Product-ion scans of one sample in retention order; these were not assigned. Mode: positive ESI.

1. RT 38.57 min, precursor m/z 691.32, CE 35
271.08 ... 21 | 285.14 ... 38 | 288.86 ... 22 | 303.20 ... 31 | 331.13 ... 50 | 349.08 ... 116 |
367.11 ... 307 | 510.99 ... 44 | 536.25 ... 25 | 553.37 ... 45 | 571.07 ... 34 | 619.22 ... 81 |
637.27 ... 425 | 654.32 ... 79 | 655.24 ... 765 | 673.03 ... 999

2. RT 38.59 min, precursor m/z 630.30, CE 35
217.38 ... 51 | 240.13 ... 38 | 263.05 ... 79 | 289.17 ... 391 | 346.10 ... 102 | 397.40 ... 42 |
415.15 ... 180 | 428.56 ... 166 | 436.03 ... 36 | 450.50 ... 559 | 466.07 ... 94 | 480.14 ... 42 |
484.32 ... 78 | 485.27 ... 64 | 500.91 ... 167 | 507.32 ... 52 | 538.36 ... 45 | 543.22 ... 46 |
568.39 ... 89 | 570.10 ... 291 | 573.46 ... 200 | 583.41 ... 183 | 589.71 ... 214 | 590.68 ... 79 |
594.25 ... 139 | 603.25 ... 66 | 612.66 ... 999 | 620.78 ... 48

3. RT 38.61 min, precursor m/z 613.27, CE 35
216.94 ... 38 | 226.97 ... 47 | 235.25 ... 61 | 253.01 ... 151 | 270.74 ... 59 | 289.02 ... 662 |
305.41 ... 69 | 355.26 ... 104 | 373.10 ... 40 | 390.61 ... 46 | 413.97 ... 52 | 432.56 ... 43 |
433.22 ... 31 | 440.02 ... 46 | 443.27 ... 30 | 450.49 ... 90 | 455.85 ... 61 | 478.40 ... 51 |
484.04 ... 47 | 514.25 ... 49 | 555.54 ... 45 | 557.76 ... 64 | 559.68 ... 80 | 565.22 ... 56 |
567.21 ... 999 | 583.09 ... 31 | 593.17 ... 36 | 595.03 ... 262

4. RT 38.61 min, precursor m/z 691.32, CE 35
302.95 ... 48 | 307.08 ... 44 | 349.07 ... 140 | 367.21 ... 243 | 535.34 ... 24 | 552.98 ... 87 |
571.15 ... 33 | 619.14 ... 71 | 637.10 ... 349 | 647.35 ... 23 | 654.63 ... 177 | 655.28 ... 599 |
666.19 ... 31 | 667.49 ... 27 | 673.10 ... 999

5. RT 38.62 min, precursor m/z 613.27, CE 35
208.99 ... 132 | 217.71 ... 47 | 289.11 ... 116 | 290.17 ... 80 | 308.26 ... 36 | 358.21 ... 26 |
364.20 ... 28 | 376.32 ... 26 | 406.29 ... 40 | 412.82 ... 27 | 415.07 ... 127 | 418.19 ... 24 |
433.82 ... 63 | 451.59 ... 162 | 457.41 ... 38 | 476.41 ... 59 | 483.17 ... 28 | 493.20 ... 44 |
498.24 ... 52 | 513.97 ... 103 | 525.37 ... 27 | 550.07 ... 41 | 555.41 ... 39 | 564.86 ... 53 |
568.16 ... 575 | 578.19 ... 181 | 578.82 ... 33 | 596.22 ... 999

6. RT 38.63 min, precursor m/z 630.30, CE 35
192.80 ... 34 | 253.10 ... 95 | 262.24 ... 53 | 333.42 ... 39 | 347.12 ... 34 | 358.45 ... 41 |
359.17 ... 25 | 418.28 ... 27 | 437.33 ... 65 | 450.53 ... 239 | 462.35 ... 75 | 468.20 ... 184 |
469.73 ... 98 | 474.10 ... 58 | 501.21 ... 265 | 502.03 ... 121 | 531.83 ... 117 | 553.07 ... 71 |
563.96 ... 56 | 567.25 ... 90 | 593.98 ... 56 | 598.44 ... 49 | 606.93 ... 29 | 607.58 ... 33 |
611.70 ... 613 | 612.52 ... 999 | 613.27 ... 182 | 618.13 ... 94

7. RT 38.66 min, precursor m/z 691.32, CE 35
285.36 ... 25 | 303.17 ... 26 | 307.02 ... 88 | 331.07 ... 24 | 349.14 ... 167 | 367.19 ... 207 |
529.15 ... 26 | 553.08 ... 31 | 570.89 ... 24 | 619.11 ... 90 | 637.19 ... 332 | 654.54 ... 168 |
655.17 ... 603 | 673.06 ... 999

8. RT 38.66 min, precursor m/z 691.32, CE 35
234.10 ... 39 | 304.28 ... 50 | 307.02 ... 84 | 308.00 ... 59 | 327.69 ... 38 | 349.30 ... 73 |
350.25 ... 193 | 367.03 ... 52 | 368.20 ... 121 | 439.07 ... 22 | 458.15 ... 33 | 475.72 ... 27 |
485.58 ... 40 | 529.68 ... 22 | 531.19 ... 24 | 535.29 ... 27 | 554.20 ... 64 | 572.10 ... 61 |
616.41 ... 22 | 620.10 ... 187 | 627.22 ... 60 | 638.18 ... 397 | 655.40 ... 124 | 656.22 ... 905 |
661.26 ... 136 | 673.41 ... 135 | 674.17 ... 999 | 682.83 ... 65

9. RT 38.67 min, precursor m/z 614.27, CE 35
177.00 ... 26 | 228.16 ... 24 | 238.93 ... 37 | 242.56 ... 38 | 252.92 ... 78 | 260.28 ... 49 |
288.70 ... 53 | 289.71 ... 67 | 308.03 ... 65 | 343.96 ... 74 | 358.15 ... 45 | 361.31 ... 27 |
396.85 ... 67 | 415.61 ... 39 | 452.52 ... 32 | 453.23 ... 29 | 498.38 ... 30 | 507.83 ... 50 |
515.27 ... 60 | 538.01 ... 50 | 544.79 ... 26 | 551.18 ... 423 | 552.10 ... 48 | 567.03 ... 103 |
568.25 ... 491 | 578.28 ... 95 | 596.17 ... 999 | 604.89 ... 89

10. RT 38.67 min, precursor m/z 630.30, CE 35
260.81 ... 94 | 344.94 ... 147 | 346.26 ... 197 | 361.85 ... 103 | 371.27 ... 200 | 417.18 ... 127 |
440.14 ... 171 | 450.54 ... 149 | 455.08 ... 122 | 468.17 ... 200 | 500.90 ... 526 | 519.89 ... 167 |
528.97 ... 110 | 536.68 ... 118 | 538.42 ... 91 | 548.54 ... 114 | 555.11 ... 167 | 565.94 ... 349 |
573.14 ... 320 | 587.38 ... 302 | 593.99 ... 177 | 600.44 ... 780 | 608.18 ... 195 | 611.81 ... 575 |
612.52 ... 999 | 613.12 ... 114 | 614.59 ... 387 | 620.94 ... 167

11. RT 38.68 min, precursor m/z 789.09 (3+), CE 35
390.19 ... 73 | 486.26 ... 95 | 682.64 ... 193 | 720.32 ... 443 | 726.49 ... 106 | 739.46 ... 73 |
745.28 ... 175 | 777.32 ... 111 | 808.04 ... 83 | 881.68 ... 216 | 939.48 ... 175 | 940.68 ... 310 |
988.37 ... 473 | 989.03 ... 691 | 990.23 ... 81 | 1022.92 ... 170 | 1023.56 ... 187 | 1029.93 ... 58 |
1030.82 ... 62 | 1031.91 ... 189 | 1032.51 ... 228 | 1039.51 ... 131 | 1079.64 ... 101 | 1088.74 ... 999 |
1117.18 ... 587 | 1118.07 ... 94 | 1129.72 ... 57 | 1490.81 ... 67

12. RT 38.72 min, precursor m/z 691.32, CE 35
270.87 ... 69 | 302.96 ... 38 | 306.90 ... 38 | 308.14 ... 59 | 332.36 ... 69 | 343.08 ... 50 |
349.12 ... 79 | 367.08 ... 150 | 368.00 ... 215 | 381.54 ... 46 | 473.30 ... 46 | 476.19 ... 53 |
523.85 ... 43 | 536.19 ... 40 | 556.11 ... 60 | 590.13 ... 78 | 607.38 ... 51 | 608.18 ... 63 |
618.89 ... 85 | 620.14 ... 189 | 627.98 ... 40 | 638.14 ... 289 | 648.41 ... 40 | 655.31 ... 274 |
656.18 ... 824 | 673.36 ... 222 | 674.01 ... 999 | 675.01 ... 101

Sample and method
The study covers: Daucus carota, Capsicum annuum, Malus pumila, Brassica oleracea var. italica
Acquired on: LTQ-FT (Thermo Fisher Scientific)
Run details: isolate: KDRI2022_SE62_KP014; organism: Cucurbita maxima; tissue: fruit
Dataset: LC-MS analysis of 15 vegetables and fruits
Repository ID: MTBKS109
